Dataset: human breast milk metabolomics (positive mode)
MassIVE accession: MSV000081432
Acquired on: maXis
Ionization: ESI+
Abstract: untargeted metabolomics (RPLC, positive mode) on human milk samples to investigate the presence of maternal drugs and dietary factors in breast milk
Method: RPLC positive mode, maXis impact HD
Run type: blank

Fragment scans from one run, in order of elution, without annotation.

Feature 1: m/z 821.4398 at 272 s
m 10-30%: m/z 84.083; 110.071; 142.090; 159.089; 185.091; 215.138; 239.112; 328.150; 334.140; 425.243
s 30-70%: m/z 120.081; 187.146; 257.114
vs 70-100%: m/z 129.102

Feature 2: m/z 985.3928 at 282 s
m 10-30%: m/z 103.056; 110.072; 143.118; 171.109; 230.154; 240.133; 289.145; 481.288; 558.303; 708.897; 844.912
s 30-70%: m/z 114.091; 257.113
vs 70-100%: m/z 129.102

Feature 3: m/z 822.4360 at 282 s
m 10-30%: m/z 110.072; 114.090; 159.089; 160.090; 187.146; 199.177; 257.112; 265.138; 350.218; 429.277; 507.304; 602.303
s 30-70%: m/z 120.080
vs 70-100%: m/z 129.102

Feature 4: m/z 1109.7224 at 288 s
m 10-30%: m/z 103.052; 129.099; 141.099; 144.068; 159.093; 187.078; 197.052; 512.194; 513.197
s 30-70%: m/z 168.064; 186.076; 366.137
vs 70-100%: m/z 138.054; 204.086

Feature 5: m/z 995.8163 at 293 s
m 10-30%: m/z 187.145; 218.095; 512.204
s 30-70%: m/z 120.080; 126.053; 136.072; 138.054; 144.066; 159.090; 168.063; 186.078; 205.090
vs 70-100%: m/z 204.087; 366.144

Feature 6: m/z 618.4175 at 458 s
m 10-30%: m/z 125.999; 132.990; 203.988; 232.990; 291.942; 300.184; 330.020; 393.964; 565.277
s 30-70%: m/z 291.230; 331.949; 540.007; 558.015
vs 70-100%: m/z 477.988

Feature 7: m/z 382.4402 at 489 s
w 0-10%: m/z 102.943; 107.078; 135.048; 163.985; 184.069; 186.005; 206.982; 212.238; 215.263; 264.309; 295.860
m 10-30%: m/z 214.250; 264.270
vs 70-100%: m/z 382.440

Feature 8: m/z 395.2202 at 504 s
m 10-30%: m/z 131.000; 143.000; 145.016; 170.995; 191.020; 199.025; 203.024; 209.081; 349.186
s 30-70%: m/z 158.997; 167.036; 176.985; 189.007
vs 70-100%: m/z 174.991

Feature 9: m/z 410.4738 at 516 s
w 0-10%: m/z 156.977; 158.190; 193.027; 242.286; 243.058; 346.190; 381.989
m 10-30%: m/z 133.975; 141.095; 153.101; 185.192; 280.907; 320.801
vs 70-100%: m/z 410.469

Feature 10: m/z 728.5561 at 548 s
w 0-10%: m/z 124.999; 166.071; 263.239; 339.293; 362.271; 365.104; 375.247; 392.288; 542.488; 543.496; 667.492
m 10-30%: m/z 338.281
s 30-70%: m/z 337.275
vs 70-100%: m/z 184.073

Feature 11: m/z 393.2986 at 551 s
w 0-10%: m/z 121.031; 134.995; 151.028; 159.003; 167.033; 174.989; 184.073; 184.982; 229.166; 261.199; 264.271
m 10-30%: m/z 150.028; 393.296
vs 70-100%: m/z 149.024

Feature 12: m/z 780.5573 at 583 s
m 10-30%: m/z 145.101; 157.121; 184.075; 203.122; 206.918; 261.168; 291.221; 369.793; 457.284
s 30-70%: m/z 117.089; 175.130; 233.174; 723.497
vs 70-100%: m/z 87.044

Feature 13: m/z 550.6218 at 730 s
w 0-10%: m/z 90.981; 99.079; 107.969; 148.982; 237.119; 243.151; 273.085; 377.328; 464.246; 484.201
m 10-30%: m/z 147.013; 213.002; 296.170
vs 70-100%: m/z 550.623

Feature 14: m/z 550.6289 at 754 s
w 0-10%: m/z 227.205; 279.128; 294.195; 311.307; 367.141; 368.811; 457.357; 491.249; 504.261; 548.403
m 10-30%: m/z 179.101; 231.120; 327.146
vs 70-100%: m/z 550.630
